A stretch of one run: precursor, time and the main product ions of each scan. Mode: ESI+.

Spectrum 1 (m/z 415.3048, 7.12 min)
productMz = [110.071, 119.085, 130.088, 140.071, 147.082, 151.112, 172.102, 176.915, 179.082, 181.099, 182.074, 196.977, 197.128, 211.037, 215.111, 237.110, 244.119, 248.903, 265.096, 277.176, 295.930, 298.146, 301.142, 303.193, 307.134, 307.165, 328.215, 415.303];
rel_int = [49, 44, 46, 56, 42, 50, 50, 46, 43, 44, 45, 44, 42, 43, 63, 46, 49, 41, 44, 48, 43, 44, 105, 50, 41, 56, 52, 1000];

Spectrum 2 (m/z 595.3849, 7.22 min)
productMz = [73.927, 117.071, 127.038, 130.948, 170.965, 181.048, 221.115, 238.914, 254.783, 260.172, 299.146, 301.143, 314.165, 315.124, 317.113, 317.208, 318.124, 319.143, 320.119, 321.239, 372.680, 420.200, 429.966, 459.716, 510.319, 593.304, 593.385, 595.383];
rel_int = [26, 32, 47, 24, 27, 25, 27, 25, 26, 28, 33, 78, 25, 24, 43, 36, 26, 26, 25, 30, 32, 27, 27, 27, 29, 24, 27, 1000];

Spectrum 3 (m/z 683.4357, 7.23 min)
productMz = [99.048, 109.100, 110.966, 119.092, 126.054, 136.061, 144.068, 158.967, 181.104, 237.153, 294.325, 301.148, 305.200, 313.011, 336.236, 337.188, 360.154, 377.998, 384.308, 406.254, 407.250, 439.265, 440.162, 467.201, 545.291, 567.284, 598.339, 683.439];
rel_int = [95, 93, 107, 100, 102, 102, 119, 114, 93, 98, 119, 167, 119, 95, 95, 92, 104, 105, 98, 257, 230, 100, 100, 92, 95, 98, 93, 1000];

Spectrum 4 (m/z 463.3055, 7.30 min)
productMz = [87.027, 110.074, 117.072, 127.037, 142.060, 155.069, 182.074, 182.939, 199.030, 215.088, 223.147, 225.162, 229.002, 257.108, 289.144, 291.043, 301.146, 308.840, 337.166, 348.076, 357.116, 371.081, 377.213, 378.206, 387.303, 447.343, 461.271, 463.305];
rel_int = [30, 23, 30, 45, 35, 29, 23, 24, 25, 37, 22, 25, 26, 25, 25, 26, 24, 25, 24, 23, 22, 25, 29, 34, 31, 25, 31, 1000];

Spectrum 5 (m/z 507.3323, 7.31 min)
productMz = [84.045, 90.976, 97.068, 126.090, 127.041, 129.081, 139.087, 142.061, 158.082, 158.962, 160.034, 171.066, 172.104, 178.068, 191.187, 206.080, 227.129, 235.134, 259.113, 264.000, 264.908, 273.147, 342.815, 406.264, 421.223, 437.252, 448.277, 507.333];
rel_int = [44, 48, 52, 48, 48, 59, 54, 38, 67, 40, 42, 42, 44, 38, 46, 46, 44, 42, 40, 40, 44, 48, 40, 44, 91, 54, 38, 1000];

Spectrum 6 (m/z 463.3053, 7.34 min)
productMz = [101.062, 107.039, 123.019, 127.038, 149.100, 151.075, 156.078, 156.998, 169.090, 172.097, 185.120, 199.075, 202.017, 202.783, 209.193, 240.088, 240.172, 304.228, 317.748, 337.162, 345.244, 347.256, 380.964, 406.236, 421.880, 433.274, 441.317, 463.305];
rel_int = [72, 71, 66, 91, 73, 86, 139, 68, 83, 124, 65, 73, 78, 71, 70, 67, 92, 66, 78, 95, 70, 65, 73, 68, 71, 85, 85, 1000];

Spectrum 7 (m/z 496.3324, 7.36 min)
productMz = [137.066, 146.093, 161.140, 163.020, 166.070, 166.087, 173.139, 183.146, 183.916, 186.117, 197.128, 246.110, 250.093, 264.132, 267.059, 276.169, 282.096, 291.226, 293.207, 311.964, 322.169, 335.220, 357.247, 389.249, 393.194, 416.204, 493.277, 496.331];
rel_int = [91, 105, 74, 84, 87, 98, 83, 77, 99, 116, 73, 78, 73, 86, 92, 76, 87, 78, 91, 78, 157, 77, 122, 86, 77, 74, 112, 1000];

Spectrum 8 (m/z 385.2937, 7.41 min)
productMz = [58.910, 109.064, 121.032, 135.121, 136.070, 145.100, 155.086, 157.033, 161.107, 166.978, 181.037, 191.066, 193.094, 193.204, 195.051, 203.177, 212.090, 217.101, 239.233, 290.179, 307.674, 307.828, 310.831, 319.053, 319.935, 345.236, 383.314, 385.293];
rel_int = [87, 84, 99, 88, 84, 94, 79, 80, 79, 95, 86, 81, 91, 83, 88, 84, 80, 83, 98, 110, 97, 87, 83, 101, 90, 80, 90, 1000];

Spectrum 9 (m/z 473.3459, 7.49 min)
productMz = [79.057, 87.045, 103.042, 157.095, 158.088, 177.024, 179.111, 189.098, 193.121, 195.074, 221.041, 225.072, 245.880, 254.103, 261.135, 267.087, 282.102, 306.169, 337.184, 337.198, 345.200, 399.143, 409.262, 415.294, 455.897, 471.273, 471.360, 473.346];
rel_int = [80, 57, 45, 44, 54, 50, 48, 55, 77, 52, 46, 69, 47, 83, 77, 45, 45, 48, 59, 45, 57, 57, 50, 59, 45, 46, 49, 1000];

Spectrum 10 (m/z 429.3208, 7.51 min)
productMz = [90.980, 130.090, 133.104, 135.087, 145.887, 158.082, 159.082, 162.057, 164.065, 172.095, 201.128, 224.950, 240.089, 243.014, 252.886, 311.296, 312.296, 326.120, 326.194, 327.196, 338.690, 343.109, 353.926, 355.188, 371.182, 377.144, 427.288, 429.320];
rel_int = [43, 17, 15, 17, 15, 20, 17, 15, 17, 16, 15, 17, 16, 17, 18, 100, 59, 18, 19, 18, 15, 18, 16, 21, 16, 15, 18, 1000];

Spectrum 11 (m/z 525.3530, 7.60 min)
productMz = [80.949, 82.076, 99.042, 119.083, 133.089, 159.928, 172.097, 173.076, 177.050, 188.017, 194.153, 236.129, 238.137, 254.101, 297.240, 301.142, 315.192, 327.226, 357.199, 381.290, 389.250, 412.232, 447.297, 447.347, 467.029, 485.211, 486.172, 525.353];
rel_int = [34, 48, 27, 28, 32, 29, 57, 31, 30, 36, 33, 29, 30, 62, 51, 47, 30, 30, 28, 27, 31, 29, 42, 34, 35, 34, 30, 1000];

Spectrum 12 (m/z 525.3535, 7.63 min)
productMz = [95.052, 121.104, 130.090, 136.063, 158.078, 172.099, 187.132, 202.011, 240.101, 249.111, 254.105, 268.110, 269.159, 280.093, 297.242, 308.979, 311.257, 313.202, 327.236, 333.733, 352.186, 365.187, 373.213, 421.060, 447.290, 486.194, 523.286, 525.352];
rel_int = [66, 54, 62, 52, 57, 55, 50, 55, 71, 53, 77, 54, 51, 50, 127, 54, 50, 88, 51, 51, 51, 59, 54, 54, 63, 56, 60, 1000];

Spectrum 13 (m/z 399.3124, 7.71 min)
productMz = [91.056, 95.084, 99.078, 101.061, 117.962, 124.003, 131.092, 155.989, 167.016, 167.994, 170.121, 173.097, 176.976, 179.144, 180.041, 182.028, 185.115, 195.051, 199.979, 201.072, 237.886, 274.974, 283.252, 343.218, 392.177, 397.239, 397.379, 399.310];
rel_int = [67, 65, 64, 76, 62, 83, 63, 82, 80, 73, 59, 69, 81, 71, 64, 58, 58, 74, 59, 64, 75, 62, 62, 92, 74, 136, 60, 1000];

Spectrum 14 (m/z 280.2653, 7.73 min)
productMz = [96.092, 105.073, 107.086, 109.101, 111.081, 119.087, 120.092, 121.031, 121.105, 122.036, 123.121, 126.103, 133.104, 135.122, 139.012, 140.142, 149.024, 149.132, 150.029, 151.108, 151.132, 163.086, 167.999, 177.080, 181.155, 224.105, 245.232, 248.095];
rel_int = [69, 71, 122, 160, 67, 128, 60, 99, 56, 77, 66, 56, 56, 65, 65, 61, 1000, 55, 78, 58, 56, 56, 69, 56, 61, 60, 55, 65];

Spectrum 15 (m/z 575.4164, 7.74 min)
productMz = [85.118, 135.091, 154.088, 155.089, 162.080, 169.047, 172.100, 207.086, 213.018, 226.952, 243.027, 249.186, 252.087, 299.201, 308.225, 323.200, 347.260, 357.225, 363.144, 389.117, 397.212, 397.450, 404.199, 431.650, 516.324, 537.462, 573.180, 575.415];
rel_int = [71, 66, 64, 61, 61, 66, 65, 71, 67, 61, 67, 64, 66, 71, 70, 67, 115, 66, 69, 62, 85, 66, 139, 85, 104, 68, 74, 1000];

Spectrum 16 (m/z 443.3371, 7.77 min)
productMz = [82.945, 84.120, 92.056, 119.087, 157.093, 158.970, 161.160, 162.125, 163.111, 164.141, 172.098, 191.107, 192.119, 209.119, 226.955, 254.106, 285.273, 289.117, 301.796, 315.156, 337.225, 339.216, 343.762, 355.199, 412.155, 438.013, 441.456, 443.337];
rel_int = [22, 26, 25, 18, 21, 19, 22, 35, 27, 30, 39, 28, 43, 19, 19, 23, 23, 20, 26, 18, 19, 20, 19, 24, 20, 22, 18, 1000];

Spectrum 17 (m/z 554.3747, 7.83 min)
productMz = [149.067, 157.124, 159.083, 172.098, 188.143, 224.879, 241.730, 244.133, 262.142, 273.168, 278.137, 288.131, 301.139, 302.159, 308.153, 309.153, 313.206, 331.214, 358.241, 363.258, 371.236, 389.255, 441.232, 448.290, 469.346, 505.348, 533.066, 554.375];
rel_int = [24, 22, 24, 32, 23, 22, 22, 28, 29, 27, 27, 23, 34, 23, 72, 22, 30, 32, 31, 23, 34, 31, 28, 45, 29, 23, 31, 1000];

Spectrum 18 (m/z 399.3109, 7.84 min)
productMz = [95.048, 95.089, 120.991, 136.079, 139.078, 155.017, 157.001, 161.059, 165.103, 172.104, 173.022, 174.991, 181.075, 187.914, 189.134, 194.968, 207.003, 231.213, 259.130, 267.096, 285.260, 302.740, 316.237, 353.198, 353.269, 360.185, 397.237, 399.311];
rel_int = [48, 55, 52, 48, 58, 62, 56, 50, 59, 49, 61, 60, 46, 47, 51, 56, 48, 46, 47, 61, 61, 68, 47, 53, 55, 60, 113, 1000];

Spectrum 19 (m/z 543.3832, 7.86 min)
productMz = [99.081, 116.073, 117.093, 124.080, 136.077, 147.005, 151.936, 157.124, 172.096, 186.113, 233.175, 240.083, 265.122, 273.170, 284.290, 294.209, 313.206, 321.259, 331.052, 331.210, 369.181, 389.252, 390.252, 447.297, 448.302, 505.333, 506.336, 540.276];
rel_int = [402, 656, 342, 169, 524, 158, 158, 189, 416, 258, 355, 238, 178, 367, 251, 167, 333, 224, 158, 316, 173, 645, 218, 1000, 280, 242, 151, 173];

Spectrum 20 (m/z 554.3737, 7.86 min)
productMz = [96.894, 172.097, 182.101, 184.890, 188.186, 195.104, 217.125, 243.123, 262.145, 278.187, 290.138, 302.145, 308.151, 315.220, 324.148, 331.207, 343.268, 355.225, 360.203, 371.268, 389.251, 389.285, 440.229, 448.304, 487.780, 538.273, 552.502, 554.375];
rel_int = [26, 72, 25, 32, 24, 24, 29, 24, 27, 24, 30, 24, 46, 28, 25, 37, 25, 25, 26, 30, 36, 29, 24, 38, 25, 26, 24, 1000];

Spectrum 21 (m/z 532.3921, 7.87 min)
productMz = [95.067, 99.082, 115.078, 117.093, 119.092, 128.095, 136.070, 158.131, 162.011, 164.085, 166.095, 172.001, 172.099, 175.054, 175.135, 175.952, 179.109, 241.109, 273.170, 276.158, 283.279, 329.250, 347.164, 350.171, 367.277, 450.434, 530.382, 532.392];
rel_int = [370, 343, 436, 608, 348, 359, 381, 403, 348, 343, 376, 403, 481, 365, 586, 337, 354, 453, 387, 398, 365, 348, 580, 348, 348, 365, 409, 1000];

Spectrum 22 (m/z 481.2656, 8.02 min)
productMz = [87.051, 140.083, 143.051, 149.059, 153.016, 162.997, 172.099, 180.100, 181.054, 184.889, 185.892, 186.125, 209.081, 209.142, 217.028, 253.028, 254.101, 273.143, 277.209, 285.179, 305.252, 317.068, 351.201, 362.137, 383.046, 444.903, 447.999, 481.265];
rel_int = [64, 78, 73, 74, 74, 64, 70, 70, 65, 63, 76, 75, 74, 64, 67, 64, 89, 83, 66, 69, 65, 71, 66, 65, 67, 66, 70, 1000];

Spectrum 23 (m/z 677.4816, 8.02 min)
productMz = [83.086, 111.056, 166.095, 172.096, 203.106, 233.075, 245.054, 259.190, 267.100, 301.143, 320.856, 328.197, 342.241, 343.234, 348.087, 383.035, 431.810, 449.018, 483.404, 505.606, 537.350, 545.351, 577.355, 615.359, 675.179, 675.419, 675.485, 677.485];
rel_int = [46, 44, 46, 43, 47, 45, 49, 57, 49, 48, 53, 46, 51, 93, 47, 43, 52, 43, 44, 45, 47, 45, 47, 53, 46, 60, 52, 1000];

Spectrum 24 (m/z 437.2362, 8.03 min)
productMz = [57.996, 147.027, 165.164, 169.010, 172.093, 173.925, 182.042, 184.892, 185.128, 185.886, 203.809, 217.180, 221.757, 246.051, 247.153, 252.810, 254.096, 254.935, 264.169, 273.150, 318.159, 327.218, 329.873, 343.109, 343.153, 397.271, 410.820, 437.238];
rel_int = [80, 73, 74, 76, 93, 70, 72, 72, 77, 71, 76, 70, 66, 68, 64, 66, 72, 78, 90, 64, 76, 65, 67, 65, 64, 71, 86, 1000];

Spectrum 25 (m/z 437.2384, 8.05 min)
productMz = [131.085, 142.918, 144.988, 151.151, 157.093, 158.083, 158.101, 166.134, 172.100, 174.027, 192.122, 197.131, 199.151, 202.896, 215.187, 235.104, 238.192, 315.160, 331.848, 344.126, 351.257, 367.006, 371.242, 371.978, 399.791, 435.209, 435.329, 437.235];
rel_int = [77, 72, 95, 69, 71, 86, 94, 69, 71, 79, 71, 72, 101, 67, 72, 89, 104, 70, 66, 76, 76, 95, 76, 77, 90, 70, 124, 1000];

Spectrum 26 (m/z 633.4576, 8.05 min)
productMz = [164.919, 206.891, 215.184, 217.166, 226.998, 240.089, 256.172, 264.079, 271.130, 274.924, 284.821, 314.169, 320.861, 341.142, 343.234, 345.213, 356.232, 365.888, 371.249, 375.891, 418.250, 474.382, 490.391, 539.477, 605.630, 610.085, 630.866, 633.458];
rel_int = [47, 43, 44, 44, 49, 44, 44, 44, 47, 55, 46, 55, 59, 51, 51, 47, 44, 44, 44, 45, 44, 44, 51, 44, 46, 49, 63, 1000];

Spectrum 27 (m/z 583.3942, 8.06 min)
productMz = [87.046, 101.098, 117.093, 154.122, 172.099, 175.136, 182.898, 186.119, 212.094, 242.850, 254.115, 254.989, 255.911, 297.285, 310.171, 313.201, 334.162, 343.186, 357.014, 371.228, 389.255, 436.204, 447.299, 505.339, 521.321, 563.381, 570.446, 583.393];
rel_int = [33, 31, 53, 30, 50, 31, 29, 74, 31, 36, 30, 29, 29, 37, 29, 32, 54, 32, 35, 31, 58, 33, 75, 36, 31, 36, 29, 1000];

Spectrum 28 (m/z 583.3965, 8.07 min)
productMz = [87.047, 89.058, 98.044, 133.087, 138.057, 186.128, 241.048, 255.158, 261.037, 263.168, 265.145, 279.219, 283.176, 299.250, 324.141, 330.206, 355.207, 372.248, 389.256, 447.299, 447.381, 448.308, 463.266, 488.822, 505.329, 525.286, 563.379, 583.396];
rel_int = [29, 26, 26, 35, 27, 25, 24, 23, 23, 22, 26, 26, 34, 23, 23, 23, 22, 23, 55, 24, 24, 26, 23, 23, 38, 23, 35, 1000];

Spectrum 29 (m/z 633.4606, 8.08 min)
productMz = [107.967, 156.081, 162.131, 216.923, 223.038, 237.129, 239.031, 254.057, 290.830, 295.175, 297.132, 299.054, 301.149, 333.077, 335.119, 336.813, 347.290, 349.279, 361.291, 372.200, 417.808, 425.305, 433.217, 461.253, 496.384, 507.768, 508.503, 633.457];
rel_int = [91, 113, 88, 103, 93, 88, 108, 104, 89, 98, 98, 115, 133, 93, 157, 106, 94, 88, 108, 106, 111, 103, 98, 115, 94, 93, 89, 1000];

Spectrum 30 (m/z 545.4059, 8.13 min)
productMz = [101.063, 107.054, 107.970, 118.975, 125.132, 169.000, 172.095, 188.113, 193.011, 199.002, 226.878, 263.016, 275.224, 277.180, 287.160, 293.206, 306.208, 321.024, 327.812, 328.255, 331.298, 349.191, 365.276, 367.216, 481.257, 483.348, 529.478, 545.406];
rel_int = [28, 46, 36, 34, 34, 34, 31, 31, 31, 31, 30, 29, 29, 30, 35, 32, 34, 28, 38, 36, 30, 38, 29, 29, 33, 29, 28, 1000];

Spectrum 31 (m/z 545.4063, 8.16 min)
productMz = [154.066, 158.082, 178.089, 211.096, 212.090, 224.885, 226.100, 236.135, 243.095, 252.937, 259.142, 263.239, 268.141, 281.106, 284.130, 293.899, 301.160, 303.155, 343.077, 358.034, 379.212, 492.794, 506.935, 519.291, 528.475, 542.548, 543.284, 545.406];
rel_int = [105, 74, 110, 73, 88, 71, 84, 90, 92, 77, 89, 90, 100, 75, 81, 75, 81, 86, 79, 75, 74, 77, 74, 75, 79, 77, 77, 1000];

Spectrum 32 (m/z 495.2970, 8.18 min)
productMz = [85.065, 101.061, 109.067, 109.104, 133.089, 139.074, 140.081, 162.108, 167.071, 168.076, 169.099, 172.101, 178.116, 179.112, 185.081, 185.137, 186.090, 209.083, 241.146, 265.029, 305.175, 364.267, 381.157, 383.163, 435.270, 479.254, 493.290, 495.295];
rel_int = [116, 118, 136, 125, 123, 195, 195, 142, 496, 230, 162, 125, 125, 132, 743, 121, 180, 142, 239, 127, 143, 132, 167, 263, 291, 164, 325, 1000];

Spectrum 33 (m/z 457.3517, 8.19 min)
productMz = [87.048, 119.083, 132.043, 136.999, 137.128, 158.078, 159.093, 184.893, 188.072, 189.167, 193.031, 200.084, 201.921, 231.252, 240.093, 264.893, 276.241, 289.097, 349.283, 365.273, 379.384, 394.279, 408.283, 411.236, 415.279, 429.037, 441.336, 457.354];
rel_int = [36, 32, 32, 30, 30, 35, 39, 57, 42, 30, 32, 33, 32, 38, 35, 36, 35, 29, 34, 34, 35, 38, 33, 34, 30, 30, 36, 1000];

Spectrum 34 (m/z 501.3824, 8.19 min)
productMz = [107.967, 116.077, 136.084, 137.062, 149.062, 150.085, 151.075, 161.110, 164.930, 165.050, 167.076, 183.144, 184.892, 188.056, 195.063, 197.080, 198.151, 202.923, 233.127, 249.116, 294.868, 321.014, 328.025, 383.207, 412.301, 418.947, 498.890, 501.379];
rel_int = [63, 76, 61, 109, 58, 57, 74, 70, 65, 56, 62, 58, 113, 65, 80, 74, 57, 72, 57, 94, 56, 57, 60, 58, 60, 62, 69, 1000];

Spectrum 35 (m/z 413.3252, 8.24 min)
productMz = [95.089, 109.118, 117.072, 119.083, 138.099, 148.044, 150.087, 165.058, 173.084, 175.112, 181.126, 185.900, 187.119, 195.135, 203.140, 207.223, 209.916, 218.892, 231.067, 233.033, 259.165, 273.091, 288.104, 316.927, 328.081, 330.867, 344.813, 413.325];
rel_int = [67, 81, 59, 132, 68, 77, 63, 59, 69, 60, 58, 59, 58, 69, 64, 66, 71, 64, 60, 68, 75, 58, 63, 66, 67, 58, 62, 1000];

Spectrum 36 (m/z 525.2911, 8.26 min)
productMz = [111.117, 124.076, 151.082, 172.105, 178.020, 188.140, 190.898, 195.124, 207.155, 212.092, 234.099, 238.115, 249.099, 250.930, 259.213, 301.145, 305.231, 381.085, 402.415, 409.230, 409.327, 435.321, 485.343, 492.317, 502.104, 508.099, 523.324, 525.289];
rel_int = [96, 70, 75, 97, 78, 80, 82, 97, 78, 76, 82, 80, 75, 89, 81, 90, 103, 73, 97, 87, 87, 71, 72, 87, 73, 89, 108, 1000];

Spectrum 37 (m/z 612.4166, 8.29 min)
productMz = [117.087, 135.121, 148.988, 168.123, 173.053, 176.139, 182.082, 225.073, 244.128, 249.114, 287.143, 301.145, 310.883, 313.197, 322.198, 330.148, 341.220, 438.945, 442.275, 447.293, 486.140, 504.285, 546.328, 552.367, 563.394, 602.280, 610.423, 612.416];
rel_int = [51, 59, 47, 61, 50, 49, 53, 59, 50, 47, 47, 66, 50, 67, 51, 69, 50, 47, 48, 79, 50, 55, 47, 66, 69, 50, 51, 1000];

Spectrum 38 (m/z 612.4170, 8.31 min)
productMz = [82.867, 91.079, 117.095, 127.081, 172.094, 182.074, 184.890, 191.110, 233.177, 263.716, 269.052, 282.821, 286.295, 291.091, 306.114, 310.302, 314.204, 331.193, 342.189, 358.229, 389.250, 447.385, 464.070, 464.177, 505.331, 563.388, 609.211, 612.416];
rel_int = [24, 30, 25, 27, 37, 23, 40, 25, 33, 24, 23, 23, 26, 26, 22, 23, 23, 23, 22, 39, 34, 27, 22, 22, 32, 30, 24, 1000];

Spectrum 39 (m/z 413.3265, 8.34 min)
productMz = [90.980, 93.068, 102.056, 102.938, 155.036, 158.084, 163.147, 172.096, 174.946, 175.036, 176.139, 196.944, 198.112, 212.099, 221.133, 222.999, 246.932, 257.130, 260.014, 277.226, 285.122, 298.878, 355.184, 355.226, 372.220, 410.486, 411.298, 413.326];
rel_int = [26, 23, 23, 24, 18, 27, 22, 35, 17, 18, 18, 21, 19, 24, 21, 17, 18, 19, 21, 20, 22, 19, 20, 18, 18, 33, 18, 1000];

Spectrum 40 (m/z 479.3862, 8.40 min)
productMz = [91.054, 101.038, 116.072, 131.085, 158.082, 159.017, 173.100, 181.124, 181.147, 185.954, 187.881, 189.011, 201.046, 236.129, 255.237, 264.155, 273.134, 274.074, 275.963, 276.039, 284.815, 324.971, 333.810, 401.231, 420.404, 473.249, 477.292, 477.325];
rel_int = [225, 259, 1000, 307, 214, 296, 210, 344, 221, 348, 232, 288, 236, 393, 210, 229, 221, 232, 221, 229, 243, 214, 206, 262, 262, 243, 262, 221];

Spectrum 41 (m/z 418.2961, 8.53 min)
productMz = [103.041, 107.984, 109.100, 122.098, 124.018, 132.995, 139.064, 141.061, 147.068, 158.975, 172.104, 173.095, 180.143, 184.893, 185.903, 186.109, 200.120, 206.123, 232.096, 252.047, 306.174, 308.139, 315.778, 362.236, 372.815, 375.284, 376.296, 418.297];
rel_int = [120, 106, 102, 112, 116, 102, 104, 166, 104, 154, 154, 108, 102, 296, 142, 112, 134, 106, 114, 100, 284, 100, 128, 110, 102, 206, 104, 1000];

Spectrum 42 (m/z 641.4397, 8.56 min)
productMz = [117.090, 133.091, 175.134, 184.888, 218.084, 233.185, 264.870, 268.828, 269.869, 284.810, 292.929, 311.304, 313.206, 330.719, 371.243, 389.261, 403.209, 447.291, 448.311, 487.333, 505.336, 506.343, 579.728, 621.422, 622.422, 638.122, 638.604, 641.440];
rel_int = [33, 22, 30, 30, 23, 22, 21, 21, 22, 27, 25, 26, 28, 29, 48, 41, 22, 49, 22, 32, 34, 22, 26, 24, 28, 22, 21, 1000];

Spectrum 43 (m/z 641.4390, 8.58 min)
productMz = [123.060, 158.079, 175.133, 186.915, 252.890, 255.171, 277.111, 278.091, 283.260, 284.814, 293.123, 362.032, 371.242, 371.802, 378.196, 389.252, 421.255, 446.449, 447.298, 452.192, 453.948, 473.238, 505.348, 506.369, 512.663, 563.381, 621.411, 641.438];
rel_int = [17, 18, 25, 19, 16, 18, 17, 16, 16, 36, 17, 16, 23, 16, 18, 23, 16, 18, 16, 16, 16, 16, 34, 16, 17, 16, 24, 1000];

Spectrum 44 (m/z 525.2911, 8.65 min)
productMz = [113.985, 116.070, 120.084, 150.096, 151.074, 151.119, 162.130, 163.002, 163.115, 172.092, 190.122, 191.102, 192.138, 217.949, 218.120, 221.143, 225.077, 234.119, 236.130, 237.129, 240.130, 264.126, 335.264, 359.217, 447.193, 523.266, 523.327, 525.292];
rel_int = [55, 105, 59, 79, 94, 56, 65, 61, 80, 55, 96, 62, 99, 62, 108, 75, 99, 102, 118, 69, 58, 225, 62, 86, 54, 70, 139, 1000];

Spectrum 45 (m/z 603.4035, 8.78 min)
productMz = [222.155, 223.147, 247.134, 251.142, 263.885, 274.143, 284.814, 292.151, 301.200, 325.215, 335.202, 361.218, 389.207, 409.273, 410.279, 417.276, 430.269, 431.258, 433.260, 491.282, 492.270, 515.720, 521.402, 522.407, 542.370, 543.379, 544.383, 603.404];
rel_int = [86, 192, 92, 99, 63, 157, 89, 61, 94, 168, 96, 81, 119, 147, 69, 86, 75, 72, 72, 161, 116, 65, 118, 75, 69, 191, 101, 1000];

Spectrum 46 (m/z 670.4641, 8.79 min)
productMz = [95.050, 172.097, 200.107, 206.119, 210.082, 255.161, 272.220, 281.139, 290.198, 305.221, 315.208, 331.205, 343.205, 344.210, 361.210, 363.175, 421.264, 435.293, 447.295, 448.301, 503.329, 506.339, 519.256, 608.452, 621.438, 667.419, 668.419, 670.464];
rel_int = [26, 22, 22, 26, 24, 23, 22, 22, 21, 24, 25, 35, 45, 23, 22, 27, 24, 34, 51, 40, 23, 25, 22, 25, 23, 26, 31, 1000];

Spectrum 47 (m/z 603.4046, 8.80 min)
productMz = [158.082, 172.098, 195.064, 205.112, 223.146, 224.153, 269.152, 274.148, 279.221, 292.152, 307.207, 325.218, 375.206, 389.214, 390.197, 400.299, 409.276, 431.255, 457.927, 491.279, 492.263, 492.300, 521.393, 522.404, 531.766, 543.383, 544.387, 603.404];
rel_int = [107, 169, 110, 110, 128, 171, 154, 289, 163, 148, 166, 296, 117, 105, 110, 105, 197, 148, 107, 214, 113, 126, 264, 115, 115, 463, 338, 1000];

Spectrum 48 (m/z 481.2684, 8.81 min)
productMz = [87.048, 147.113, 158.082, 159.085, 162.912, 172.098, 184.893, 185.897, 186.208, 192.022, 200.040, 200.864, 226.972, 230.100, 230.133, 239.103, 294.167, 299.997, 317.060, 322.020, 325.006, 340.231, 410.014, 419.470, 421.365, 450.957, 479.259, 481.267];
rel_int = [71, 43, 49, 57, 49, 91, 47, 52, 44, 47, 44, 51, 54, 53, 48, 43, 45, 51, 48, 44, 49, 46, 43, 58, 49, 44, 55, 1000];

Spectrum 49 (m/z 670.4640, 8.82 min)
productMz = [108.049, 115.083, 119.088, 137.144, 158.999, 176.143, 178.125, 184.893, 186.127, 197.121, 211.187, 233.130, 313.213, 315.216, 332.187, 343.209, 361.214, 380.262, 389.254, 390.259, 420.167, 422.260, 447.300, 487.335, 505.345, 582.469, 667.396, 670.465];
rel_int = [17, 19, 18, 19, 19, 23, 19, 24, 17, 29, 17, 22, 32, 20, 27, 27, 20, 18, 24, 19, 19, 19, 38, 26, 34, 19, 18, 1000];

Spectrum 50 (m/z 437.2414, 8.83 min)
productMz = [85.935, 86.061, 88.051, 89.083, 117.080, 133.050, 136.127, 160.003, 168.137, 172.093, 175.100, 184.898, 189.012, 200.127, 220.069, 223.117, 261.190, 275.184, 344.192, 347.234, 350.196, 376.214, 383.346, 389.314, 423.388, 435.234, 435.338, 437.241];
rel_int = [52, 51, 44, 47, 53, 48, 44, 61, 47, 49, 54, 76, 49, 56, 65, 51, 49, 46, 64, 46, 56, 47, 74, 49, 47, 51, 56, 1000];

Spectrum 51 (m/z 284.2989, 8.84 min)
productMz = [76.941, 82.075, 85.031, 88.077, 91.056, 93.073, 96.089, 101.065, 101.083, 102.092, 107.089, 114.094, 116.109, 118.976, 126.095, 131.097, 134.103, 140.949, 170.021, 172.172, 182.137, 187.158, 189.029, 212.141, 220.876, 222.861, 246.908, 284.299];
rel_int = [90, 86, 88, 159, 110, 118, 94, 86, 110, 190, 151, 86, 192, 95, 87, 103, 91, 94, 95, 94, 88, 105, 93, 88, 118, 93, 101, 1000];

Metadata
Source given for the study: environmental samples
Acquired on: maXis
Preparation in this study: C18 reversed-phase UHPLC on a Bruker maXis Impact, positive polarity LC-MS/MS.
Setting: cave
Material: bacterial isolate
Project: Cave Bacteria Metabolic Profiling
